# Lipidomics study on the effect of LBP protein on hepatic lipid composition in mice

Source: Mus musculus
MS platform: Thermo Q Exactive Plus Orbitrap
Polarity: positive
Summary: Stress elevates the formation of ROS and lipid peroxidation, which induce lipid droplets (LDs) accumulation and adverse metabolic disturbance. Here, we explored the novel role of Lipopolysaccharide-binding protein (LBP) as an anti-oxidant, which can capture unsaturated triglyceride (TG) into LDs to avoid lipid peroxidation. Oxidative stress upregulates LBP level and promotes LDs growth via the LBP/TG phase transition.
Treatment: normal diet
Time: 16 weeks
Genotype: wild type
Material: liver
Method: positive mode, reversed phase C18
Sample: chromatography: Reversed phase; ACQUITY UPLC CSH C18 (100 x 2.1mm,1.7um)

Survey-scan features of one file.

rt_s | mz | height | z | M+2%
572 | 890.5384 | 1.5e5 | - | -
572 | 532.4229 | 1.5e5 | - | -
572 | 241.1808 | 1.4e5 | - | -
572 | 357.3012 | 1.2e5 | - | -
573 | 1432.0439 | 1.2e6 | - | -
573 | 1500.1069 | 1.2e6 | 1 | -
573 | 1522.0872 | 1.0e6 | 1 | -
573 | 575.5051 | 7.0e5 | 1 | -
573 | 1455.0298 | 6.0e5 | - | -
573 | 1544.0693 | 5.3e5 | 1 | -
573 | 770.5667 | 4.3e5 | - | -
573 | 817.6456 | 3.5e5 | - | -
573 | 803.6313 | 2.4e5 | - | -
573 | 201.8905 | 2.3e5 | - | -
573 | 362.2913 | 2.0e5 | - | -
573 | 237.1858 | 1.8e5 | - | -
573 | 490.3759 | 1.7e5 | - | -
573 | 399.3272 | 1.6e5 | - | -
573 | 274.1658 | 1.5e5 | - | -
573 | 228.1059 | 1.5e5 | - | -
573 | 341.2699 | 1.5e5 | - | -
573 | 269.1757 | 1.4e5 | - | -
574 | 880.8347 | 1.4e6 | - | -
574 | 824.7729 | 1.1e6 | - | -
574 | 770.5123 | 6.4e5 | 1 | -
574 | 301.5466 | 5.7e5 | - | -
574 | 879.7452 | 5.7e5 | 1 | -
574 | 828.4770 | 5.4e5 | - | -
574 | 754.4798 | 5.1e5 | - | -
574 | 897.7324 | 4.8e5 | - | -
574 | 837.5503 | 4.8e5 | - | -
574 | 577.5199 | 4.7e5 | - | -
574 | 641.5529 | 3.3e5 | - | -
574 | 734.5678 | 3.2e5 | - | -
574 | 692.5624 | 2.8e5 | - | -
574 | 314.2785 | 2.4e5 | - | -
574 | 519.4108 | 1.9e5 | - | -
574 | 210.1343 | 1.9e5 | - | -
574 | 202.8988 | 1.8e5 | - | -
574 | 758.2253 | 1.6e5 | - | -
574 | 202.9040 | 1.6e5 | - | -
574 | 325.2020 | 1.4e5 | - | -
574 | 1480.0371 | 1.3e5 | - | -
574 | 271.1551 | 1.2e5 | - | -
574 | 229.1081 | 1.1e5 | - | -
574 | 302.2337 | 1.1e5 | - | -
575 | 856.5864 | 8.3e5 | 1 | 30
575 | 881.7595 | 6.4e5 | 1 | 26
575 | 918.6098 | 5.3e5 | - | -
575 | 1476.8565 | 3.8e5 | 1 | -
575 | 202.6476 | 3.4e5 | - | -
575 | 793.5971 | 2.4e5 | - | -
575 | 202.6534 | 2.3e5 | - | -
575 | 1458.0547 | 2.1e5 | - | -
577 | 778.5413 | 1.2e6 | 1 | -
577 | 900.5728 | 5.9e5 | 1 | -
577 | 849.5635 | 4.9e5 | 1 | -
577 | 1454.8751 | 4.2e5 | 1 | -
577 | 800.5229 | 2.4e5 | - | -
577 | 869.6528 | 2.3e5 | - | -
577 | 371.2807 | 1.3e5 | - | -
577 | 638.5748 | 1.2e5 | - | -
577 | 344.2443 | 8.0e4 | - | -
577 | 367.2482 | 7.9e4 | - | -
578 | 774.5475 | 8.9e5 | 1 | 14
578 | 844.5864 | 3.4e5 | 1 | -
578 | 1450.8433 | 2.1e5 | 1 | -
578 | 1428.8610 | 2.1e5 | - | -
578 | 1571.0890 | 1.3e5 | - | -
578 | 916.4632 | 1.2e5 | - | -
578 | 413.2681 | 1.2e5 | - | -
578 | 299.1863 | 1.1e5 | - | -
578 | 253.1444 | 1.0e5 | - | -
578 | 634.5434 | 9.9e4 | - | -
578 | 358.2599 | 9.5e4 | - | -
578 | 270.2438 | 7.6e4 | - | -
579 | 822.6038 | 1.2e6 | 1 | 19
579 | 838.5613 | 5.6e5 | 1 | 17
579 | 854.4927 | 4.1e5 | 1 | 30
579 | 601.5232 | 4.1e5 | 1 | -
579 | 780.4954 | 4.0e5 | 1 | -
579 | 1484.0713 | 2.7e5 | - | -
579 | 848.4771 | 2.1e5 | - | -
579 | 826.4928 | 2.0e5 | - | -
579 | 922.4803 | 1.8e5 | 1 | -
579 | 860.5447 | 1.5e5 | - | -
579 | 341.2335 | 1.4e5 | - | -
579 | 759.2265 | 1.0e5 | - | -
579 | 613.5627 | 9.8e4 | - | -
579 | 351.2545 | 9.5e4 | - | -
579 | 283.2836 | 9.4e4 | - | -
579 | 468.3915 | 9.4e4 | - | -
581 | 814.5637 | 1.1e6 | 1 | -
581 | 718.5772 | 2.7e5 | 1 | -
581 | 261.2224 | 1.4e5 | - | -
581 | 232.1170 | 1.1e5 | - | -
581 | 397.3117 | 9.3e4 | - | -
581 | 295.2643 | 7.5e4 | - | -
582 | 480.5524 | 6.0e5 | 1 | -
582 | 711.4995 | 3.3e5 | - | -
582 | 546.4885 | 1.8e5 | - | -
582 | 858.5275 | 1.3e5 | - | -
582 | 263.2016 | 1.1e5 | - | -
582 | 287.2422 | 9.8e4 | - | -
582 | 312.2265 | 9.4e4 | - | -
582 | 878.7343 | 8.1e4 | - | -
584 | 900.8051 | 7.7e5 | 1 | -
584 | 848.7740 | 7.5e5 | 1 | -
584 | 872.7742 | 7.0e5 | - | -
584 | 850.7890 | 6.6e5 | - | -
584 | 330.3014 | 8.7e4 | - | -
585 | 790.5760 | 9.1e5 | 1 | -
585 | 750.5466 | 4.4e5 | - | -
585 | 356.9109 | 1.3e5 | - | -
585 | 1480.8973 | 1.0e5 | 1 | -
585 | 424.8987 | 9.8e4 | - | -
586 | 810.5075 | 4.9e5 | 1 | -
586 | 288.9231 | 4.6e5 | - | -
586 | 742.5778 | 3.8e5 | 1 | -
586 | 226.9526 | 3.5e5 | - | -
586 | 661.4841 | 2.5e5 | - | -
586 | 826.5629 | 2.0e5 | - | -
586 | 220.9356 | 2.0e5 | - | -
586 | 304.8957 | 1.9e5 | - | -
586 | 878.4923 | 1.7e5 | 1 | -
586 | 656.5278 | 1.2e5 | - | -
586 | 872.4769 | 1.0e5 | - | -
588 | 788.5224 | 1.2e6 | 1 | -
588 | 816.5928 | 1.1e6 | 1 | -
588 | 632.5288 | 3.0e5 | - | -
588 | 848.5432 | 1.8e5 | - | -
588 | 438.3808 | 1.2e5 | - | -
589 | 862.5585 | 5.1e5 | 1 | -
589 | 932.6272 | 4.5e5 | - | -
589 | 655.5692 | 3.2e5 | - | -
589 | 255.1237 | 9.2e4 | - | -
590 | 911.5659 | 1.2e6 | 1 | -
590 | 933.5471 | 3.8e5 | - | -
590 | 820.6254 | 3.5e5 | 1 | -
590 | 934.6376 | 1.5e5 | - | -
590 | 255.1601 | 1.3e5 | - | -
592 | 850.7874 | 1.1e6 | 1 | -
592 | 1690.1821 | 1.1e6 | 1 | -
592 | 852.8032 | 1.1e6 | 1 | -
592 | 208.6542 | 1.1e6 | 2 | -
592 | 898.7885 | 9.9e5 | - | -
592 | 889.5842 | 9.4e5 | 1 | -
592 | 735.5771 | 7.5e5 | - | -
592 | 846.7573 | 7.1e5 | - | -
592 | 918.5571 | 6.5e5 | 1 | -
592 | 941.5640 | 6.0e5 | 1 | -
592 | 208.9049 | 5.9e5 | - | -
592 | 880.8333 | 5.0e5 | 1 | -
592 | 878.6408 | 4.8e5 | - | -
592 | 824.7742 | 4.8e5 | 1 | -
592 | 914.5419 | 4.7e5 | 1 | 70
592 | 214.1433 | 4.3e5 | - | -
592 | 820.5861 | 3.9e5 | - | -
592 | 934.5318 | 3.8e5 | 1 | -
592 | 353.2698 | 3.2e5 | - | -
592 | 954.5538 | 3.2e5 | 1 | -
592 | 831.5784 | 3.1e5 | 2 | -
592 | 892.6571 | 2.5e5 | - | -
592 | 1006.4832 | 1.8e5 | - | -
592 | 1070.5085 | 1.5e5 | - | -
592 | 888.5715 | 1.4e5 | - | -
592 | 288.2544 | 1.3e5 | - | -
592 | 460.3651 | 1.3e5 | - | -
592 | 252.2049 | 1.3e5 | - | -
592 | 279.1965 | 1.2e5 | - | -
592 | 228.1968 | 1.2e5 | - | -
592 | 931.8546 | 1.2e5 | - | -
592 | 235.1702 | 1.2e5 | - | -
592 | 253.1808 | 1.2e5 | - | -
592 | 225.1495 | 1.1e5 | - | -
592 | 205.1232 | 1.1e5 | - | -
592 | 233.1910 | 1.1e5 | - | -
592 | 230.1761 | 1.1e5 | - | -
592 | 227.2015 | 1.1e5 | - | -
592 | 310.3118 | 1.0e5 | - | -
592 | 260.1505 | 9.8e4 | - | -
592 | 520.5112 | 9.1e4 | - | -
593 | 208.8986 | 1.4e6 | - | -
593 | 1668.1996 | 1.1e6 | - | -
593 | 882.6006 | 9.4e5 | 1 | -
593 | 893.6529 | 5.6e5 | 1 | -
593 | 845.5905 | 5.3e5 | 2 | -
593 | 992.5619 | 4.7e5 | 1 | -
593 | 436.7793 | 4.4e5 | 2 | -
593 | 986.5445 | 3.6e5 | 1 | -
593 | 844.5844 | 3.4e5 | 2 | -
593 | 854.0794 | 3.2e5 | - | -
593 | 976.5357 | 3.2e5 | 1 | -
593 | 1002.5202 | 3.0e5 | 1 | -
593 | 235.2066 | 2.6e5 | - | -
593 | 214.3942 | 2.5e5 | - | -
593 | 342.3104 | 1.8e5 | - | -
593 | 1061.5598 | 1.8e5 | - | -
593 | 269.2485 | 1.8e5 | - | -
593 | 267.2329 | 1.7e5 | - | -
593 | 981.2818 | 1.6e5 | - | -
593 | 329.2698 | 1.5e5 | - | -
593 | 211.1338 | 1.4e5 | - | -
593 | 202.6483 | 1.4e5 | - | -
593 | 239.2016 | 1.4e5 | - | -
593 | 241.2172 | 1.4e5 | - | -
593 | 532.3867 | 1.4e5 | - | -
593 | 316.2858 | 1.3e5 | - | -
593 | 239.1652 | 1.3e5 | - | -
593 | 1054.3021 | 1.3e5 | - | -
593 | 546.4388 | 1.2e5 | - | -
593 | 280.0978 | 1.1e5 | - | -
593 | 213.1495 | 1.1e5 | - | -
593 | 312.2633 | 9.9e4 | - | -
593 | 295.1917 | 9.7e4 | - | -
593 | 540.4495 | 9.7e4 | - | -
593 | 315.2543 | 9.6e4 | - | -
593 | 614.5719 | 9.5e4 | - | -
593 | 249.2223 | 8.7e4 | - | -
595 | 792.5563 | 9.6e5 | 1 | -
595 | 293.2121 | 5.5e5 | - | -
595 | 516.4278 | 1.8e5 | - | -
595 | 482.4073 | 1.7e5 | - | -
595 | 537.1686 | 1.3e5 | - | -
595 | 245.2274 | 1.1e5 | - | -
595 | 489.3999 | 1.1e5 | - | -
595 | 355.2495 | 1.0e5 | - | -
595 | 343.1553 | 9.7e4 | - | -
595 | 300.2178 | 9.0e4 | - | -
596 | 768.4965 | 6.4e5 | 1 | -
596 | 209.1181 | 1.4e5 | - | -
597 | 776.5238 | 9.2e5 | - | -
597 | 790.5393 | 8.0e5 | 1 | -
597 | 766.5766 | 3.3e5 | 1 | -
597 | 274.2751 | 2.9e5 | - | -
597 | 907.7762 | 1.5e5 | - | -
597 | 877.7314 | 1.4e5 | - | -
597 | 896.7223 | 1.2e5 | - | -
597 | 570.4603 | 1.2e5 | - | -
597 | 356.9107 | 1.1e5 | - | -
597 | 512.4181 | 1.1e5 | - | -
599 | 682.5445 | 1.3e6 | 1 | 15
599 | 703.4739 | 9.5e5 | - | -
599 | 794.5121 | 2.4e5 | - | -
599 | 764.5762 | 1.9e5 | - | -
599 | 730.5424 | 1.5e5 | - | -
599 | 526.4337 | 1.5e5 | - | -
599 | 838.5619 | 1.0e5 | - | -
599 | 883.7717 | 1.0e5 | - | -
599 | 269.1757 | 1.0e5 | - | -
600 | 788.5893 | 2.8e5 | 1 | -
600 | 792.5933 | 2.2e5 | - | -
601 | 902.8209 | 9.7e5 | - | -
601 | 770.6094 | 8.9e5 | 1 | -
601 | 998.2932 | 8.8e5 | 1 | 88
601 | 848.7749 | 7.3e5 | 1 | -
601 | 900.8040 | 7.2e5 | 1 | -
601 | 840.5787 | 7.0e5 | 1 | -
601 | 872.7722 | 6.0e5 | 1 | -
601 | 851.7909 | 3.1e5 | - | -
601 | 270.2153 | 2.1e5 | - | -
601 | 864.5767 | 1.5e5 | - | -
601 | 863.5657 | 1.4e5 | - | -
601 | 237.1494 | 9.0e4 | - | -
603 | 757.0571 | 1.2e6 | - | -
603 | 818.5269 | 6.0e5 | - | -
603 | 892.5292 | 5.4e5 | 1 | -
603 | 814.5129 | 4.7e5 | - | -
603 | 745.5644 | 4.0e5 | - | -
603 | 793.6245 | 3.1e5 | - | -
603 | 854.5219 | 2.7e5 | - | -
603 | 776.5621 | 2.0e5 | - | -
603 | 298.2754 | 8.7e4 | - | -
604 | 708.5144 | 2.7e5 | - | -
604 | 281.1758 | 1.8e5 | - | -
604 | 253.1441 | 9.8e4 | - | -
606 | 1516.1345 | 1.3e6 | - | -
606 | 840.5271 | 7.4e5 | 1 | 54
606 | 918.5477 | 6.4e5 | - | -
606 | 820.5892 | 6.3e5 | 1 | -
606 | 759.0771 | 4.1e5 | - | -
606 | 781.6417 | 2.8e5 | - | -
606 | 215.1287 | 2.7e5 | - | -
607 | 1494.1513 | 1.3e6 | 1 | 41
607 | 844.5424 | 1.0e6 | 1 | -
607 | 804.6261 | 6.8e5 | - | -
607 | 822.0419 | 4.5e5 | - | -
607 | 815.5659 | 2.4e5 | - | -
608 | 1167.8419 | 1.1e6 | - | -
608 | 1196.8620 | 8.2e5 | - | -
610 | 1557.1604 | 1.2e6 | - | -
610 | 860.5135 | 7.9e5 | - | -
610 | 787.5459 | 7.0e5 | 2 | -
610 | 399.7709 | 6.3e5 | - | -
612 | 796.5852 | 1.1e6 | 1 | -
612 | 1575.1168 | 1.0e6 | - | -
612 | 1188.8746 | 8.6e5 | - | -
612 | 339.2907 | 5.0e5 | - | -
613 | 818.5727 | 1.2e6 | 1 | -
613 | 1212.3777 | 1.0e6 | 2 | -
613 | 822.0944 | 9.7e5 | - | -
613 | 894.5566 | 6.5e5 | - | -
615 | 1618.1797 | 1.0e6 | 1 | -
615 | 783.6387 | 8.5e5 | - | -
615 | 424.7787 | 6.7e5 | - | -
615 | 770.6097 | 5.7e5 | - | -
615 | 830.5760 | 4.5e5 | - | -
615 | 742.5424 | 4.5e5 | - | -
616 | 820.5864 | 1.2e6 | 2 | -
616 | 836.5228 | 4.1e5 | - | -
616 | 849.6191 | 3.4e5 | - | -
616 | 796.0801 | 3.1e5 | - | -
617 | 790.5640 | 1.1e6 | 1 | -
617 | 812.5437 | 4.4e5 | - | -
619 | 330.2650 | 1.7e5 | - | -
620 | 902.8201 | 1.3e6 | 1 | -
620 | 900.8052 | 1.1e6 | - | -
620 | 848.7734 | 1.0e6 | - | -
620 | 872.7743 | 9.4e5 | - | -
620 | 850.7884 | 8.1e5 | - | -
620 | 852.8035 | 6.7e5 | - | -
620 | 288.9231 | 4.7e5 | - | -
620 | 879.7452 | 3.8e5 | - | -
620 | 881.7603 | 3.7e5 | - | -
620 | 609.4554 | 2.5e5 | - | -
621 | 658.5438 | 1.3e6 | 1 | -
621 | 281.2487 | 2.3e5 | - | -
621 | 278.2206 | 1.4e5 | - | -
623 | 866.5429 | 9.7e5 | - | -
623 | 944.5632 | 8.2e5 | 1 | -
623 | 928.5382 | 6.2e5 | - | -
623 | 628.5541 | 3.1e5 | - | -
624 | 839.5733 | 8.8e5 | 2 | -
624 | 886.5304 | 7.9e5 | - | -
624 | 202.1431 | 7.8e5 | - | -
624 | 412.7790 | 7.5e5 | 2 | -
624 | 1224.8858 | 7.3e5 | 2 | -
624 | 821.5933 | 6.5e5 | - | -
624 | 202.1490 | 5.0e5 | - | -
624 | 868.5432 | 4.9e5 | - | -
624 | 847.5558 | 4.9e5 | - | -
624 | 938.5444 | 4.1e5 | - | -
624 | 842.5828 | 3.7e5 | 2 | -
624 | 954.5192 | 3.4e5 | - | -
624 | 213.1129 | 2.9e5 | - | -
625 | 1584.6886 | 1.4e6 | - | -
625 | 1240.3571 | 1.3e6 | 2 | -
625 | 786.2010 | 1.3e6 | - | -
625 | 848.0581 | 1.1e6 | - | -
625 | 1191.3956 | 1.1e6 | - | -
625 | 870.5553 | 1.0e6 | 1 | -
625 | 301.5415 | 1.0e6 | - | -
625 | 1198.8789 | 9.9e5 | - | -
625 | 1235.8794 | 9.9e5 | 2 | -
625 | 1214.8926 | 8.2e5 | - | -
625 | 814.0657 | 7.8e5 | - | -
625 | 830.6419 | 7.2e5 | 1 | -
625 | 608.5280 | 6.6e5 | - | -
625 | 202.3943 | 4.8e5 | - | -
625 | 203.1521 | 2.8e5 | - | -
625 | 202.3993 | 2.7e5 | - | -
625 | 600.5235 | 2.7e5 | - | -
625 | 261.2224 | 2.6e5 | - | -
627 | 748.5886 | 1.2e6 | - | -
627 | 878.5802 | 9.4e5 | - | -
627 | 736.5460 | 9.3e5 | 1 | -
627 | 723.5142 | 6.6e5 | - | -
627 | 906.5555 | 6.2e5 | 1 | -
627 | 227.1289 | 4.6e5 | - | -
627 | 281.1760 | 3.2e5 | - | -
627 | 325.2386 | 2.9e5 | - | -
627 | 265.1809 | 2.6e5 | - | -
627 | 291.1964 | 2.5e5 | - | -
627 | 265.2174 | 2.4e5 | - | -
628 | 707.4942 | 8.3e5 | - | -
628 | 355.2857 | 7.4e5 | - | -
628 | 286.2389 | 6.4e5 | - | -
628 | 893.5624 | 6.1e5 | - | -
628 | 845.6533 | 5.7e5 | - | -
628 | 701.4118 | 4.5e5 | - | -
628 | 275.2015 | 3.9e5 | - | -
630 | 878.8148 | 8.7e5 | - | -
630 | 900.8033 | 7.7e5 | - | -
630 | 848.7735 | 7.5e5 | - | -
630 | 872.7724 | 7.5e5 | 1 | -
630 | 1576.1390 | 6.8e5 | 1 | 45
630 | 852.8034 | 6.4e5 | - | -
630 | 850.7882 | 5.6e5 | 1 | -
630 | 577.5211 | 3.5e5 | - | -
630 | 613.4832 | 3.0e5 | - | -
630 | 296.2314 | 2.9e5 | - | -
630 | 756.5560 | 2.3e5 | - | -
630 | 899.7912 | 2.0e5 | - | -
630 | 341.2337 | 2.0e5 | - | -
632 | 1554.1536 | 1.3e6 | 1 | 54
632 | 1486.0877 | 6.9e5 | - | -
632 | 780.6375 | 1.9e5 | - | -
632 | 799.6060 | 1.9e5 | - | -
632 | 329.2336 | 1.7e5 | - | -
632 | 228.1969 | 1.1e5 | - | -
